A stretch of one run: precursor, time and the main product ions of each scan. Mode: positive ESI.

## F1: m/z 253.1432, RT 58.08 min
56.934	56
68.948	18
71.023	17
82.979	20
84.974	21
88.999	15
95.099	34
97.002	28
98.947	88
107.108	19
109.143	20
123.101	49
141.030	83
151.076	14
179.079	37
197.091	100
217.244	19
235.142	21

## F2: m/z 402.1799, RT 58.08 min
57.007	23
71.026	52
84.988	24
148.993	50
221.092	22
221.993	41
223.915	26
225.035	40
226.059	28
227.040	60
228.002	78
240.263	28
241.089	60
242.143	39
297.124	51
297.947	100
302.238	28
386.980	25

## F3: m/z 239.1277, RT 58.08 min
56.974	18
71.035	9
73.045	43
81.078	8
89.015	41
90.979	67
95.124	18
105.094	33
109.063	10
119.135	8
123.072	18
133.171	13
137.068	9
148.969	9
163.069	14
164.921	9
179.084	8
221.089	100

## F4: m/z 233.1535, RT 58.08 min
59.007	54
69.011	32
94.961	46
104.978	26
106.917	37
118.914	26
121.073	37
123.028	22
134.936	26
144.950	38
158.916	37
162.924	45
172.945	33
176.983	37
187.149	27
204.889	23
215.110	100
218.919	55

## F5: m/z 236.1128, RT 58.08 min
44.943	11
56.002	30
56.994	95
57.970	32
58.980	14
76.927	15
95.062	34
104.071	34
105.116	24
123.002	15
123.993	11
133.048	21
140.863	24
159.085	14
178.991	48
180.201	93
218.151	13
219.009	100

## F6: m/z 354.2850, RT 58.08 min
57.004	20
57.985	11
58.995	86
70.042	11
87.003	100
88.014	27
98.974	13
102.978	37
135.943	19
206.183	11
215.041	12
221.033	10
233.161	9
262.880	10
283.048	19
291.185	10
295.217	10
300.097	9

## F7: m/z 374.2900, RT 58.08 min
73.023	100
73.992	33
91.041	65
92.021	23
156.949	27
169.207	24
201.803	29
213.022	92
232.821	42
255.244	26
286.106	28
287.712	57
288.180	61
303.144	29
310.996	25
339.291	41
356.160	63
358.317	39

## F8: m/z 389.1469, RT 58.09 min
101.018	37
102.102	28
110.977	52
111.962	33
129.012	100
146.950	61
148.047	30
148.927	36
223.041	73
225.146	35
227.016	59
228.061	37
241.057	39
241.979	35
285.037	27
299.217	30
303.100	40
355.960	31

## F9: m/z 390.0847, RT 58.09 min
59.967	59
72.938	87
85.062	40
99.130	92
129.024	79
142.069	50
169.116	39
213.033	60
221.026	39
248.931	93
284.737	49
285.119	38
301.953	79
330.098	81
354.944	94
355.250	39
372.296	100
373.167	67

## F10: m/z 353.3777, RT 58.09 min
54.941	31
57.072	100
66.936	26
69.042	30
71.029	87
98.932	69
99.927	62
108.974	14
142.972	22
171.106	23
181.094	15
189.053	26
223.172	14
230.047	14
261.229	14
264.885	19
307.150	17
336.044	23

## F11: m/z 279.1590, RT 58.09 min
54.998	19
56.968	42
69.035	27
73.038	100
83.000	26
85.117	21
91.014	60
97.045	23
109.128	16
148.896	28
150.014	25
151.000	38
179.192	14
225.009	21
229.020	13
263.099	19
264.963	78
267.010	84

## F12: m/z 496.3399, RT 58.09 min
86.029	12
104.086	55
110.011	9
123.045	7
184.064	100
193.108	8
271.106	9
280.827	9
326.745	9
332.765	10
353.144	11
355.979	7
362.820	11
406.678	12
410.021	7
431.814	8
451.473	8
478.353	17

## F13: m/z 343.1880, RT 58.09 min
56.974	10
72.998	21
73.902	8
74.920	9
91.036	31
93.006	6
100.977	7
105.023	58
121.131	7
143.152	8
145.193	7
148.976	6
163.102	100
199.025	8
202.063	12
220.045	17
287.229	6
326.958	12

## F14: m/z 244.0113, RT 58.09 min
54.965	77
58.028	5
73.084	28
83.050	100
84.891	15
102.875	6
111.971	26
115.922	8
129.915	13
131.875	8
133.993	4
141.099	7
157.900	7
159.961	63
187.973	10
214.019	5
216.013	28
226.088	10

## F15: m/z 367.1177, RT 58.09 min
56.928	11
82.970	4
84.918	19
101.080	9
103.087	4
107.131	5
110.997	7
121.148	4
151.168	3
197.035	3
225.981	59
244.067	100
261.894	9
295.846	3
296.205	3
331.146	3
332.251	4
349.077	8

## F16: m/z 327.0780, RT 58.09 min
57.021	4
72.977	6
84.951	2
90.991	9
98.989	28
111.137	3
136.929	3
148.984	3
150.955	3
170.214	2
174.953	3
221.108	77
222.128	2
225.064	36
233.919	5
239.053	100
243.078	3
252.257	3

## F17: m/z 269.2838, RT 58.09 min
54.973	32
56.903	7
68.985	5
81.009	5
83.116	5
85.073	3
95.067	2
97.058	4
98.985	100
125.067	3
149.030	2
213.123	3
251.260	2

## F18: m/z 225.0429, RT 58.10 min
54.954	100
73.040	18
84.959	5
100.082	2
111.096	2
123.120	2
209.103	3

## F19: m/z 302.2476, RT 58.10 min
56.937	5
70.941	2
81.067	3
93.043	4
98.996	100
102.069	7
105.053	3
106.994	3
109.088	3
113.063	3
117.076	4
122.976	3
141.058	7
162.973	3
211.974	3
213.018	18
256.260	3
284.073	3

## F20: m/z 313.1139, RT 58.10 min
55.032	65
56.941	4
79.029	3
81.029	29
91.029	100
92.059	51
99.058	7
149.000	39
150.035	32
153.128	4
225.130	74
226.061	4
227.912	2
242.049	3

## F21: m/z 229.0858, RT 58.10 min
55.005	10
56.984	4
68.993	20
83.054	7
87.973	7
95.011	5
97.050	3
100.116	100
105.047	4
108.030	22
109.037	3
114.102	16
115.029	7
123.086	4
141.150	3
151.031	7
173.214	3
211.147	3

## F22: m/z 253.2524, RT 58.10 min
56.916	73
69.069	16
80.927	15
83.059	14
85.002	15
95.032	19
96.986	12
99.012	78
109.045	20
123.021	17
133.068	12
141.056	50
150.968	19
179.125	27
197.089	100
229.185	14
235.177	17
253.249	44

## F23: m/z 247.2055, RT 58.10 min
54.921	24
69.073	58
100.031	41
109.111	36
116.153	32
121.074	25
123.153	34
131.029	33
149.063	34
160.910	25
162.858	39
173.033	33
175.034	40
191.184	26
218.982	43
223.909	100
228.950	40
229.272	28

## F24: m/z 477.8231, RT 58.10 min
149.879	29
151.016	30
168.988	29
222.186	32
224.848	37
225.218	33
226.105	38
227.099	61
228.211	25
239.986	27
240.955	45
297.986	39
300.043	27
300.788	100
302.058	31
355.901	33
370.020	25
371.948	55

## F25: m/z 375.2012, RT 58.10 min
70.983	15
73.016	33
86.004	22
91.031	21
97.074	21
99.060	100
109.109	16
149.094	21
184.961	16
188.998	14
212.876	22
251.306	19
252.911	15
272.833	23
286.938	28
301.120	27
312.066	16
357.172	30

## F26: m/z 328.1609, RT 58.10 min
68.941	2
99.012	100
129.029	3
163.042	2
174.893	4
175.221	3
176.868	4
221.116	4
222.081	8
225.066	4
227.155	2
239.044	10
239.963	11
241.114	3
255.071	2
269.068	3
311.384	4

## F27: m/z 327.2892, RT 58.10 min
56.919	7
58.982	5
59.943	4
95.020	11
98.950	100
109.021	5
121.149	4
123.144	3
152.972	18
171.086	4
174.921	19
215.135	5
228.134	7
232.785	29
233.213	9
251.108	16
285.076	4
309.173	5

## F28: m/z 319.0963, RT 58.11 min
54.945	5
68.997	6
70.935	6
74.890	7
88.982	10
98.998	100
105.092	8
106.978	7
111.081	8
112.997	18
120.943	39
132.929	5
136.904	5
191.093	6
218.828	7
225.076	39
229.960	5
301.800	6

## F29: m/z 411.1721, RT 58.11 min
122.992	18
137.138	16
138.924	13
213.087	14
229.076	16
231.133	44
267.994	16
272.789	39
273.200	24
282.271	20
323.283	19
326.984	100
333.122	17
368.741	47
369.098	85
375.267	13
383.437	14
391.089	14

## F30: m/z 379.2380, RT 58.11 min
68.906	14
95.021	15
133.035	18
135.819	10
137.037	10
149.068	12
160.929	16
165.066	15
192.982	11
213.110	16
232.018	100
249.943	48
274.039	22
291.291	20
299.949	11
305.097	13
307.745	11
345.169	14

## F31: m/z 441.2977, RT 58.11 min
57.000	20
58.934	17
81.031	27
98.989	100
100.096	79
129.995	15
230.280	16
241.970	24
281.236	19
296.191	15
352.158	21
353.019	58
353.380	13
379.990	16
382.280	21
386.955	15
423.960	15
433.165	17

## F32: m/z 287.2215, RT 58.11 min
56.944	36
72.997	15
99.006	100
114.989	20
119.037	20
123.030	19
125.015	18
149.071	17
162.927	15
163.986	13
172.912	14
196.878	17
200.003	12
205.203	14
225.025	19
228.931	52
253.101	13
271.165	43

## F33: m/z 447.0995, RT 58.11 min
56.915	15
70.988	16
73.082	14
91.108	14
99.004	18
100.079	5
149.004	100
150.988	5
166.970	20
167.965	4
223.095	6
225.014	7
326.926	4
342.950	12
358.974	19
359.911	5
360.301	3
361.057	60

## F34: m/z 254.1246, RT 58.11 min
56.969	85
85.106	33
95.063	85
97.103	38
110.038	34
139.997	46
140.933	37
145.042	43
158.995	38
161.094	54
195.974	64
197.082	53
198.057	100
209.127	43
211.996	41
217.940	33
228.945	59
236.168	49

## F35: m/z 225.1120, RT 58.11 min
54.927	43
56.963	2
69.014	2
78.942	7
81.099	18
83.049	1
94.974	2
97.118	1
105.068	22
109.006	2
146.923	2
164.994	1
197.033	2
207.095	1
209.080	1
225.109	100

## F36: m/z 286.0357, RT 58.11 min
56.972	40
70.957	14
83.076	16
84.947	18
86.073	12
111.105	15
123.080	11
145.008	43
159.973	10
160.872	53
162.983	78
179.027	15
217.040	56
219.009	100
233.061	10
244.997	27
262.838	22
270.013	13

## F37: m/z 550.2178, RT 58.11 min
148.914	34
166.974	23
221.080	55
221.998	24
223.055	58
224.065	49
225.232	35
226.860	24
227.985	21
238.797	30
239.120	32
240.115	100
241.112	63
242.102	24
296.091	36
297.958	20
301.081	20
372.191	39

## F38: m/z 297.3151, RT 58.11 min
54.934	28
57.000	21
68.927	11
71.017	9
73.000	28
75.029	8
80.984	14
83.089	10
85.084	9
91.086	28
92.086	5
93.123	8
111.129	10
225.050	36
226.067	12
227.043	100
229.052	22
282.930	16

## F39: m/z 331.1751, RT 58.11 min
55.006	7
56.967	5
72.944	4
81.055	5
83.008	5
90.989	11
92.026	7
98.964	100
101.029	4
107.982	3
148.901	5
175.031	5
176.984	9
228.935	11
240.953	4
270.969	13
295.326	4
313.184	6

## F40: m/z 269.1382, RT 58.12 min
54.938	25
55.978	11
56.992	21
70.925	8
80.975	4
96.958	4
99.034	100
100.101	39
124.848	4
133.084	6
138.042	5
158.197	11
170.940	6
196.204	4
207.084	5
208.065	4
217.234	4
228.175	4

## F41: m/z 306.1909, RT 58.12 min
54.918	7
56.962	5
73.002	15
85.020	3
88.018	6
99.074	100
110.965	2
137.044	4
162.081	4
163.831	9
164.897	13
171.104	4
201.118	4
227.058	4
228.993	4
260.216	3
287.799	3
288.211	5

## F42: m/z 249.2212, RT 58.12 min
56.982	32
58.907	31
67.015	11
86.070	24
95.070	18
105.068	11
109.116	13
115.106	10
117.987	50
133.149	18
137.161	23
147.004	11
160.183	13
161.036	100
189.189	22
193.084	86
203.101	11
231.090	10

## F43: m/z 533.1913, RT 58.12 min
73.029	19
149.055	43
167.101	31
221.158	95
222.029	26
225.084	79
225.959	46
239.090	100
240.066	64
295.151	25
298.892	35
300.161	34
314.029	17
368.863	12
393.101	15
393.476	21
488.095	12
493.396	13

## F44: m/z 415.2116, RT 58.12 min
72.030	6
73.065	49
91.047	72
119.113	100
120.934	5
191.173	5
228.938	6
231.932	6
255.079	6
284.114	5
344.722	63
345.030	56
345.333	13
349.855	5
356.345	6
368.792	6
384.269	9
397.161	6

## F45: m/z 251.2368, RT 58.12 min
56.932	9
58.928	100
95.008	9
96.949	3
99.037	18
117.116	3
120.074	10
123.105	3
148.980	28
151.833	3
153.016	9
162.185	3
163.116	3
175.085	4
177.074	3
194.958	3
227.910	4
233.114	9

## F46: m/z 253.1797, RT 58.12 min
56.895	29
86.913	38
95.016	100
98.047	22
99.039	39
105.090	43
114.133	30
121.075	24
123.040	28
141.003	46
143.909	21
158.886	26
179.961	24
197.958	33
208.052	25
209.972	55
229.949	56
236.091	40

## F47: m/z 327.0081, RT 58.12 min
57.011	7
71.039	6
73.021	5
91.073	7
99.008	30
133.095	2
154.045	5
171.940	3
201.929	3
221.071	80
225.064	25
227.021	2
233.795	4
234.194	6
239.088	100
239.820	3
251.865	4
310.018	2

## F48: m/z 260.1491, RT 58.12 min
54.932	34
74.982	6
85.985	6
101.007	8
101.992	7
109.009	7
113.066	100
129.144	6
142.047	6
146.836	7
161.014	12
165.089	7
178.860	6
206.082	5
216.147	7
217.991	10
225.237	8
241.910	7

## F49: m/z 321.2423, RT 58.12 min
69.007	8
71.080	12
97.067	6
99.035	100
109.062	11
121.152	25
129.081	9
135.027	9
148.964	27
178.961	12
200.981	6
209.082	7
215.142	7
227.095	7
261.245	9
275.193	12
285.017	10
302.996	18

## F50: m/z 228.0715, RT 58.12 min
54.970	100
59.965	24
70.954	7
73.024	25
74.006	19
80.990	9
82.967	46
84.034	38
84.976	7
86.965	4
88.086	14
154.010	11
168.949	6
171.115	4
185.974	7
199.995	19
210.092	4
218.158	4

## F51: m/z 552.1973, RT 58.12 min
148.985	24
166.989	17
221.105	49
222.097	22
223.013	47
225.043	39
226.953	28
239.063	100
240.043	28
241.023	56
294.944	15
295.253	16
297.015	37
299.053	21
300.139	13
301.061	26
369.027	16
371.154	50

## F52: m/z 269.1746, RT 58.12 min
54.928	28
69.018	3
71.038	2
81.043	4
83.109	3
99.046	100

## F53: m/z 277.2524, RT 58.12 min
56.931	12
80.993	8
95.064	9
100.032	6
109.047	14
120.978	8
133.011	14
156.998	37
159.058	27
161.049	7
164.935	6
171.003	17
173.090	6
177.104	8
183.211	12
203.009	7
221.169	21
235.129	100

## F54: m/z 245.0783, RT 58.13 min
54.926	19
55.936	8
83.046	14
83.966	12
85.966	11
99.045	14
133.060	7
144.989	62
158.854	7
160.929	69
162.966	100
179.022	11
188.965	6
204.113	18
216.919	45
219.006	16
221.967	16
235.067	6

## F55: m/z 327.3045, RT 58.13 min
56.962	8
59.020	3
66.942	6
69.037	4
70.994	3
80.956	4
95.031	11
98.999	100
113.051	4
136.877	5
152.905	10
171.088	5
174.882	11
214.895	5
229.128	5
233.071	31
250.993	15
309.033	4

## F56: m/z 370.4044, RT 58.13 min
68.974	5
70.975	8
73.012	6
85.046	5
91.062	9
99.055	5
148.962	77
149.894	60
167.061	73
167.971	44
224.947	6
226.024	7
280.917	5
282.023	18
298.054	7
299.062	46
300.029	100
328.112	40

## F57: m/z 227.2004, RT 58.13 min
54.971	8
56.954	3
69.022	19
73.076	3
83.105	4
94.990	2
97.002	2
100.037	100
104.938	4
108.071	15
114.083	13
115.032	8
142.105	4
150.873	2
159.081	2
173.014	3
200.972	2

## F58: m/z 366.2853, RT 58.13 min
58.990	100
81.001	15
87.982	18
99.068	16
101.100	66
111.979	10
114.978	37
149.007	17
157.124	47
175.083	26
200.995	12
256.131	10
264.145	13
281.835	13
283.142	10
306.161	12
310.194	19
348.292	13

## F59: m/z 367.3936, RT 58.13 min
57.033	6
58.906	25
70.912	7
83.074	3
84.885	13
101.945	3
102.946	4
110.965	4
117.127	3
143.145	2
187.172	3
225.860	31
226.273	9
243.267	11
244.018	100
257.173	3
262.072	5
349.238	3

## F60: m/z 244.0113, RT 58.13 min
54.949	21
56.976	20
83.047	17
94.966	19
100.107	30
109.138	29
115.113	49
121.063	21
133.063	19
145.042	25
149.014	30
159.141	18
163.124	26
172.982	28
218.913	29
219.227	17
223.967	100
229.185	31

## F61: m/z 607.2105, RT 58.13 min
149.034	53
166.988	28
220.945	55
221.930	52
225.110	85
226.023	27
238.267	28
239.039	100
240.022	25
295.163	27
295.887	28
299.007	52
358.814	17
380.202	24
424.907	18
520.375	17
524.125	18
572.414	22

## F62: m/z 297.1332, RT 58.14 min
54.946	16
56.975	15
68.974	7
72.974	22
75.013	7
81.010	14
83.018	6
85.036	5
93.094	6
97.091	10
109.147	4
111.143	7
225.044	33
226.020	23
227.008	100
228.957	14
281.210	5
282.970	9

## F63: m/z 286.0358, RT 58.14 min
55.033	25
62.979	23
68.977	64
70.976	18
98.982	100
104.976	16
125.063	29
145.067	20
160.860	19
162.001	62
163.151	18
215.055	17
218.034	31
220.031	16
245.171	16
246.102	20
268.898	22
271.118	17

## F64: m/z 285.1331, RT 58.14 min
57.009	27
62.961	22
85.075	15
88.066	18
89.035	15
99.048	42
116.920	14
141.991	34
143.046	24
144.124	23
159.961	100
160.932	14
169.961	15
214.026	14
215.921	64
243.928	21
267.124	12
269.070	41

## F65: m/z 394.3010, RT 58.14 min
71.972	57
83.100	56
85.082	100
113.128	55
120.134	41
129.021	49
133.044	56
148.857	62
151.002	78
229.059	35
263.034	42
280.916	54
287.735	44
288.803	50
296.128	39
303.274	36
332.087	58
377.366	89

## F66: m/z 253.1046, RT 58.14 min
56.962	65
68.942	20
81.005	23
84.984	25
95.077	39
98.969	100
105.004	13
109.076	31
110.951	12
123.040	30
141.053	66
175.218	14
179.133	15
197.005	97
199.020	17
229.055	55
235.137	14
253.103	77

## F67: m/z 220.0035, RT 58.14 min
77.048	7
95.064	97
96.062	100
104.979	20
106.077	25
118.897	6
134.094	7
136.011	20
140.967	25
142.066	29
153.919	6
162.006	18
163.924	7
178.200	13
190.161	6
191.838	9
202.106	44
205.144	15

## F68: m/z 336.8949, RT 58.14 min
87.123	56
105.108	36
111.951	25
135.113	31
136.938	28
176.991	39
200.897	32
207.023	25
213.782	34
218.957	42
225.112	40
256.945	28
265.158	55
277.183	81
291.000	64
309.101	100
319.089	75
320.176	36

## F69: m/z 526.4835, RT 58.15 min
91.082	24
119.977	21
167.055	28
209.188	42
276.047	27
280.171	31
396.162	34
425.165	33
431.089	65
441.099	30
445.183	49
454.697	28
458.858	31
472.672	28
477.118	25
481.309	34
496.560	36
498.124	100

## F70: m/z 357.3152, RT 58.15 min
73.030	81
75.049	12
82.948	10
87.073	8
91.020	51
92.014	11
92.935	14
95.057	14
98.971	14
114.960	20
201.080	16
203.093	10
271.024	12
283.310	23
284.852	19
285.166	9
287.074	100
339.374	17

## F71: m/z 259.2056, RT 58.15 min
54.970	24
99.030	48
105.117	25
111.033	48
114.079	28
129.060	51
142.087	25
158.902	79
161.035	26
167.111	39
175.090	51
185.093	41
188.943	34
212.812	34
214.942	100
217.006	36
231.189	28
241.068	34

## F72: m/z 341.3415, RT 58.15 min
54.974	11
56.984	3
70.929	2
72.988	28
80.980	4
91.083	23
99.033	100
224.918	2
269.135	3
285.352	3
324.922	8
325.245	3

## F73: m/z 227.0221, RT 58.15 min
54.895	4
56.920	3
68.973	13
83.118	3
88.086	4
100.059	100
104.997	2
108.108	9
109.072	2
114.077	10
115.029	7
142.035	3
150.990	2
211.054	2

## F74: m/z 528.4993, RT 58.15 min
90.933	44
100.103	100
221.224	32
243.918	28
292.755	24
312.903	26
327.883	70
355.166	33
370.960	39
405.121	34
413.130	36
427.349	32
434.960	34
456.829	37
460.274	25
462.261	30
500.838	39
510.226	53

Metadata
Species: Homo sapiens
Instrument: Orbitrap Eclipse
Method: MS/MS in quadrupole linear ion trap
Material: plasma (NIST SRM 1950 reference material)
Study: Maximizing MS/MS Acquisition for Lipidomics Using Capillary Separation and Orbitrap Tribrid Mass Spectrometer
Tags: lipidomics, nanoLC, tribrid instrument
